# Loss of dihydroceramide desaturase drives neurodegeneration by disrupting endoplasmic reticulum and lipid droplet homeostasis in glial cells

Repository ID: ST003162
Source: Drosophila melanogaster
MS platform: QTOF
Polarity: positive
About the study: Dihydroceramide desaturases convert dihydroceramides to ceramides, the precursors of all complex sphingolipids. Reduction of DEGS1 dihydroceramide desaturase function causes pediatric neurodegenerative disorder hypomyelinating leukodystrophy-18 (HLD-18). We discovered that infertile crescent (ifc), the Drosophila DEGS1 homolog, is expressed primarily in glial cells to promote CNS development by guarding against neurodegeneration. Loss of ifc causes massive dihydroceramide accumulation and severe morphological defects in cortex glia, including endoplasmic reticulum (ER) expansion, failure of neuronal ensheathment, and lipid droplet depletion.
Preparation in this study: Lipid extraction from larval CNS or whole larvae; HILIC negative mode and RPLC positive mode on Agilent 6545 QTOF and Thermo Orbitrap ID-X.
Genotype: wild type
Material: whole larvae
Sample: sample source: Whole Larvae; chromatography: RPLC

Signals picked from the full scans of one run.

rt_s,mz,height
167,640.393,1.9e3
167,131.112,1.7e3
167,101.071,1.5e3
168,182.081,3.3e3
168,978.321,1.7e3
168,254.248,5.5e3
168,355.256,3.8e3
168,393.215,2.2e3
168,456.379,1.6e3
169,272.259,9.5e3
169,241.222,3.0e3
169,377.241,2.6e3
169,878.276,1.9e3
169,137.046,1.5e3
169,225.209,3.5e3
169,674.504,1.6e3
169,588.833,1.6e3
170,947.937,1.5e3
171,441.189,1.7e3
171,957.755,2.4e3
171,136.075,2.2e3
171,402.321,1.4e3
172,396.311,5.3e3
172,1118.459,1.5e3
172,527.262,1.9e3
172,957.572,1.4e3
172,810.564,1.3e3
173,454.293,2.3e3
173,147.076,6.8e3
173,364.211,1.6e3
174,239.225,7.6e3
174,571.288,4.0e3
174,877.937,1.5e3
174,311.258,7.1e3
174,553.277,3.4e3
174,227.248,2.0e3
174,593.269,2.0e3
174,1016.517,1.5e3
175,470.304,2.7e3
175,426.342,2.3e3
